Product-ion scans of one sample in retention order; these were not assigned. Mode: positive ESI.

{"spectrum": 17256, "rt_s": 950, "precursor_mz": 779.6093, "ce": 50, "peak_list": [[725.931, 100]]}

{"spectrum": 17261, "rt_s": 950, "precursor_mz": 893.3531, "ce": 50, "peak_list": [[654.357, 91], [767.447, 100], [857.765, 84]]}

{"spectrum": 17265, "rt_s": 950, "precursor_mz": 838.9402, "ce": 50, "peak_list": [[110.071, 100], [129.103, 35], [227.252, 38], [280.152, 45]]}

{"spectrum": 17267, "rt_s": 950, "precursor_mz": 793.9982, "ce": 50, "peak_list": [[110.071, 100], [137.020, 72], [157.741, 71], [598.662, 80]]}

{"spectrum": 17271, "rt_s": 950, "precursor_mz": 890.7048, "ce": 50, "peak_list": [[466.275, 36], [467.187, 33], [654.360, 100], [693.381, 36], [749.446, 50], [767.447, 81], [772.927, 51], [831.460, 45], [854.462, 43], [876.553, 36]]}

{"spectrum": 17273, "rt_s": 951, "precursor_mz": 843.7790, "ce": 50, "peak_list": [[447.140, 56], [451.610, 54], [637.332, 67], [654.359, 89], [746.837, 77], [767.440, 100], [772.426, 69]]}

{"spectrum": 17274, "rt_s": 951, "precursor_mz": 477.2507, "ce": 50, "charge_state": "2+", "peak_list": [[110.071, 100], [141.067, 18], [156.077, 35], [158.093, 27], [171.523, 14], [240.815, 13], [264.288, 12], [493.263, 15], [742.561, 18], [763.777, 15], [788.751, 13]]}

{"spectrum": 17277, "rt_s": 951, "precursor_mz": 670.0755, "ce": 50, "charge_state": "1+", "peak_list": [[81.960, 40], [132.939, 62], [185.039, 72], [231.044, 91], [261.982, 100], [288.064, 60], [293.955, 78], [321.952, 73], [349.907, 43], [362.995, 56], [451.368, 50]]}

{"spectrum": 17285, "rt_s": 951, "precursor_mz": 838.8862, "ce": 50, "peak_list": [[110.072, 100], [129.101, 46], [133.964, 40], [167.143, 51], [218.028, 50], [393.972, 50], [467.473, 52]]}

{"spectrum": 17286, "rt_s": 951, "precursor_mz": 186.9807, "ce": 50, "peak_list": [[46.596, 43], [56.452, 46], [63.271, 37], [86.941, 40], [92.588, 40], [105.714, 39], [118.968, 46], [119.975, 100]]}

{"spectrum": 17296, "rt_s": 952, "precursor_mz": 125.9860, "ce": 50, "peak_list": [[43.130, 38], [43.475, 33], [44.341, 35], [67.396, 33], [70.060, 36], [104.730, 34], [108.045, 100]]}

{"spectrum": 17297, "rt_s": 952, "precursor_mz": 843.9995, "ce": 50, "peak_list": [[700.145, 100], [730.075, 64], [732.407, 81], [767.434, 76]]}

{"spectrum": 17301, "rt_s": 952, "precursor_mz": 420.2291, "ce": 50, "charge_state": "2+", "peak_list": [[90.686, 38], [94.001, 40], [110.071, 100], [138.257, 34], [157.974, 37], [171.137, 38], [215.825, 39], [228.429, 51], [298.591, 37], [804.303, 42]]}

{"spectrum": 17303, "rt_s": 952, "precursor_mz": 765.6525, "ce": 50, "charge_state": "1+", "peak_list": [[84.081, 100], [86.096, 67], [110.071, 83], [182.014, 66]]}

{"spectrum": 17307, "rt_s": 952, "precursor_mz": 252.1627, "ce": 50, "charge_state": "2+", "peak_list": [[84.044, 11], [84.081, 100], [99.422, 8], [100.076, 25], [117.102, 32], [145.686, 8], [169.097, 10], [183.150, 7], [228.171, 11], [228.425, 7], [252.163, 8], [375.224, 17]]}

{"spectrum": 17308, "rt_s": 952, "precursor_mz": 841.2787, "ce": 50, "peak_list": [[654.356, 48], [767.444, 100], [768.433, 39]]}

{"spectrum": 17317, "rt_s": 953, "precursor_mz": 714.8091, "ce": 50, "peak_list": [[833.917, 100], [3277.698, 91]]}

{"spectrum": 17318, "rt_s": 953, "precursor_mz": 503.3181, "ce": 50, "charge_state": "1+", "peak_list": [[100.076, 82], [117.103, 100], [183.004, 55], [192.114, 57], [248.805, 59], [503.314, 94]]}

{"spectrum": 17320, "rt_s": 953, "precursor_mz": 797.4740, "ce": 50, "peak_list": [[706.644, 75], [789.955, 100]]}

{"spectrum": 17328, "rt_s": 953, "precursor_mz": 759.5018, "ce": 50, "peak_list": [[710.177, 80], [722.333, 100]]}

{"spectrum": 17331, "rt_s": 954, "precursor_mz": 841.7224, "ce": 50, "peak_list": [[440.576, 54], [524.247, 77], [553.315, 65], [571.307, 50], [654.352, 67], [767.450, 100]]}

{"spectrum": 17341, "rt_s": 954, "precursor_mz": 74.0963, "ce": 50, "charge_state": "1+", "peak_list": [[46.065, 11], [74.096, 100]]}

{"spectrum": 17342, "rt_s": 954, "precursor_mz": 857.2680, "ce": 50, "peak_list": [[913.507, 78], [913.901, 100], [933.931, 67], [5261.531, 82]]}

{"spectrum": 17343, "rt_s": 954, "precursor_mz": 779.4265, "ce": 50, "peak_list": [[553.365, 82], [725.930, 100]]}

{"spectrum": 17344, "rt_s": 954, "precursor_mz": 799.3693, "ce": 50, "peak_list": [[492.287, 85], [553.307, 100], [654.361, 80]]}

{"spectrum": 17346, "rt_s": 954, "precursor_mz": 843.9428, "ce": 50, "peak_list": [[477.913, 87], [547.245, 100]]}

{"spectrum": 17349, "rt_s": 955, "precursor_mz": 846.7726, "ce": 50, "peak_list": [[436.170, 100]]}

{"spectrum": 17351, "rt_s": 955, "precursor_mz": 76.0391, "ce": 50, "peak_list": [[42.443, 85], [44.138, 92], [46.626, 87], [48.217, 86], [51.493, 91], [52.982, 100], [53.113, 85], [61.064, 96], [64.355, 88], [65.851, 89], [67.198, 97], [68.109, 90], [69.708, 94], [70.005, 85], [72.515, 91], [72.787, 90], [73.647, 100], [74.306, 87]]}

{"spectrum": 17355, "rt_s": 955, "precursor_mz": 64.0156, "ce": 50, "peak_list": [[44.062, 100]]}

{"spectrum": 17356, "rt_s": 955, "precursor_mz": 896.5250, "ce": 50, "peak_list": [[434.416, 83], [467.191, 100], [496.162, 92]]}

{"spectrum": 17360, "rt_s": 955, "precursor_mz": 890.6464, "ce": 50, "peak_list": [[467.191, 74], [553.314, 53], [654.354, 59], [767.441, 100], [772.420, 52]]}

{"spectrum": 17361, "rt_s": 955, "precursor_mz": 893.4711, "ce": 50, "peak_list": [[654.360, 78], [767.442, 100], [803.414, 62]]}

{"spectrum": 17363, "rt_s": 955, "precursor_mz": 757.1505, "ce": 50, "peak_list": [[403.227, 74], [412.259, 78], [435.478, 80], [455.342, 72], [508.999, 89], [536.998, 100], [537.560, 67], [542.793, 73], [554.651, 77], [573.494, 71], [615.350, 70], [636.586, 76], [643.007, 74], [644.281, 83], [654.502, 85], [698.231, 83], [698.381, 72], [728.385, 90]]}

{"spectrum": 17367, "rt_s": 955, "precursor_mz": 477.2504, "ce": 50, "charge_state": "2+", "peak_list": [[110.071, 100], [123.918, 47], [156.078, 48], [161.901, 41], [250.943, 48], [307.979, 47]]}

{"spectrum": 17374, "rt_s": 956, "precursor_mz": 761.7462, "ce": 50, "peak_list": [[84.081, 81], [86.097, 48], [110.072, 100], [147.136, 30], [196.191, 37], [254.993, 33], [262.171, 31], [354.696, 33], [567.953, 36]]}

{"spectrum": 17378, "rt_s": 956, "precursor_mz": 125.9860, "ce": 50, "peak_list": [[43.325, 42], [62.429, 42], [84.960, 57], [108.044, 100]]}

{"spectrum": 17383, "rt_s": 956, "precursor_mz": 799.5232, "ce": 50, "peak_list": [[654.365, 55], [767.442, 100]]}

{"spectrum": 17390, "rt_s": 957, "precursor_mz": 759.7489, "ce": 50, "peak_list": [[400.152, 62], [448.726, 100], [462.112, 58], [471.057, 65], [522.543, 65], [523.810, 66], [526.413, 57], [565.715, 53], [597.349, 63], [601.609, 57], [611.849, 62], [616.922, 65], [620.012, 57], [622.397, 67], [622.516, 76], [649.344, 58], [680.381, 62], [742.037, 57]]}

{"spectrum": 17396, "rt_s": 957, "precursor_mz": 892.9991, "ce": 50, "peak_list": [[448.275, 90], [561.124, 88], [706.623, 87], [767.448, 100], [874.165, 89]]}

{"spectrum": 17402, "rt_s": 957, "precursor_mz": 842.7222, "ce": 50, "peak_list": [[842.666, 100], [864.437, 59], [4465.724, 72]]}

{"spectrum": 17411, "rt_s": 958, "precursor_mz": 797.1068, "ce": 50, "peak_list": [[563.091, 78], [741.378, 100]]}

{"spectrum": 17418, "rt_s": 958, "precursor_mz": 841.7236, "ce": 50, "peak_list": [[441.188, 68], [494.427, 52], [564.310, 57], [654.358, 100], [746.396, 52], [767.439, 92], [768.433, 58], [798.110, 57], [827.899, 66]]}

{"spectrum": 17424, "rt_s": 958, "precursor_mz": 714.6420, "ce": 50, "peak_list": [[403.944, 100]]}

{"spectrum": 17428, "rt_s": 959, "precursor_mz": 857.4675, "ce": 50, "peak_list": [[682.633, 74], [697.397, 79], [789.974, 89], [854.521, 100]]}

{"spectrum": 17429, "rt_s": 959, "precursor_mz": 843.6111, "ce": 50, "peak_list": [[466.277, 60], [654.350, 97], [767.444, 100], [791.906, 82]]}

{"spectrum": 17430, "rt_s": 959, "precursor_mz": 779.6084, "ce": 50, "peak_list": [[913.515, 98], [913.909, 87], [1350.385, 85], [1703.820, 80], [4085.792, 93], [4887.147, 100]]}

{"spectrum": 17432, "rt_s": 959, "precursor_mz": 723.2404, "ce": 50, "peak_list": [[723.341, 99], [963.193, 100], [1183.349, 85]]}

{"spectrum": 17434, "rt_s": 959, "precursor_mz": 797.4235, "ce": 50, "peak_list": [[411.786, 66], [619.683, 76], [654.356, 100], [767.443, 86], [770.997, 85]]}

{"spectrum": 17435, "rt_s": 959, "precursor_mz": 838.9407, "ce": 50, "peak_list": [[110.071, 100], [171.564, 38], [212.407, 40], [421.512, 36], [498.906, 43]]}

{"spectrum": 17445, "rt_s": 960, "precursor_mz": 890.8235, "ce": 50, "peak_list": [[466.279, 47], [467.261, 30], [535.818, 37], [553.311, 33], [593.327, 39], [654.359, 100], [767.442, 99], [772.933, 32]]}

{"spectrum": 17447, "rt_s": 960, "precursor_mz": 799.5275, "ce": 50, "peak_list": [[573.645, 100]]}

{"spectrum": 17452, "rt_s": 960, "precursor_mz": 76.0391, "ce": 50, "peak_list": [[42.252, 84], [76.039, 100]]}

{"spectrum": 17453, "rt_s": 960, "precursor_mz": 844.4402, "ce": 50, "peak_list": [[436.117, 100], [763.990, 85]]}

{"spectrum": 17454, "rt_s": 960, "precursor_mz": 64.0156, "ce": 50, "peak_list": [[42.424, 93], [51.009, 100], [55.547, 91]]}

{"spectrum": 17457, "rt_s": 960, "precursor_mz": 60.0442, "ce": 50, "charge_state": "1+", "peak_list": [[42.034, 2], [43.018, 40], [60.044, 100]]}

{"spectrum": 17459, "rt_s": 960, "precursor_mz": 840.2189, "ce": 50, "peak_list": [[91.407, 30], [110.071, 100], [129.103, 31], [190.771, 29]]}

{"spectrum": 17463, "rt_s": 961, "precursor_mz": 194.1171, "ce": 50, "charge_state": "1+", "peak_list": [[58.065, 31], [107.049, 30], [135.044, 100], [194.117, 66]]}

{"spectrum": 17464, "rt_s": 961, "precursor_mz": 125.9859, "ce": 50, "peak_list": [[84.959, 69], [97.015, 37], [105.080, 36], [108.045, 100]]}

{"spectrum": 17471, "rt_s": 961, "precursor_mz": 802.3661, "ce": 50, "peak_list": [[84.081, 65], [86.097, 37], [110.071, 100], [120.081, 30], [129.102, 36]]}

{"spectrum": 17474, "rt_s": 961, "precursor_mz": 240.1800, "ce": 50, "peak_list": [[82.715, 69], [117.949, 64], [131.328, 80], [199.421, 80], [228.424, 100]]}

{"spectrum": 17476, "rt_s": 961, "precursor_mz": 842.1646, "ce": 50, "peak_list": [[443.762, 74], [447.989, 74], [474.146, 63], [512.936, 68], [517.132, 70], [539.937, 72], [562.129, 83], [582.815, 81], [589.158, 66], [592.995, 81], [596.562, 75], [621.220, 66], [707.407, 75], [754.415, 73], [816.766, 100], [828.337, 74], [830.806, 73]]}

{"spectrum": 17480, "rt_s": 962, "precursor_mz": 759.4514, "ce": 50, "peak_list": [[732.080, 100]]}

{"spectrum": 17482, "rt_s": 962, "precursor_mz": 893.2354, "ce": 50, "peak_list": [[601.151, 74], [654.353, 100], [677.692, 68]]}

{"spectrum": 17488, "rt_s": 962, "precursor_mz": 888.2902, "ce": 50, "peak_list": [[110.071, 100], [120.081, 41], [131.906, 33], [396.271, 34], [458.512, 43], [705.829, 37]]}

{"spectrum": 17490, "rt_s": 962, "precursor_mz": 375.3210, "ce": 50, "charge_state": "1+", "peak_list": [[51.915, 92], [60.866, 94], [74.266, 94], [127.457, 96], [153.759, 100], [165.712, 88], [310.008, 94]]}

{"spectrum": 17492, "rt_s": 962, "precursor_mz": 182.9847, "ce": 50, "peak_list": [[63.990, 61], [98.984, 67], [101.994, 62], [113.964, 100], [176.049, 59]]}

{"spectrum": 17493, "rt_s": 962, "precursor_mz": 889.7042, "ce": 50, "peak_list": [[110.071, 100], [129.103, 29], [322.387, 13], [571.205, 18]]}

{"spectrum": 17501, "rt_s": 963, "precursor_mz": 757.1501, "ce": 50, "peak_list": [[708.042, 100]]}

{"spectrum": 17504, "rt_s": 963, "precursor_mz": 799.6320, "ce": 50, "peak_list": [[799.638, 100], [957.133, 87], [1168.612, 85]]}

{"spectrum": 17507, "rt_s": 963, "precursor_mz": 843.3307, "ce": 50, "peak_list": [[414.639, 51], [607.423, 50], [654.357, 67], [767.451, 100]]}

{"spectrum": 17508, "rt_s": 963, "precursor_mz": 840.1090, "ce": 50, "peak_list": [[110.071, 100], [201.248, 33], [228.426, 56], [242.127, 36]]}

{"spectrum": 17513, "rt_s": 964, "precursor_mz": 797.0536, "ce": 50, "peak_list": [[655.355, 73], [749.437, 80], [767.439, 100], [768.436, 84], [795.478, 80]]}

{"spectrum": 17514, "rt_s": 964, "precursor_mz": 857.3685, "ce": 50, "peak_list": [[705.325, 85], [761.587, 79], [789.993, 100], [842.224, 81], [854.015, 83]]}

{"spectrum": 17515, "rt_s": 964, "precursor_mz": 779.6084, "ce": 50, "peak_list": [[725.928, 100]]}

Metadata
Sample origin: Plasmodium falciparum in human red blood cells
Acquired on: Thermo Orbitrap Exploris 240
Dose: 41 µM
Material: red blood cells
Strain: PfD7-GFP
Health: infected
Time: 12 h
Run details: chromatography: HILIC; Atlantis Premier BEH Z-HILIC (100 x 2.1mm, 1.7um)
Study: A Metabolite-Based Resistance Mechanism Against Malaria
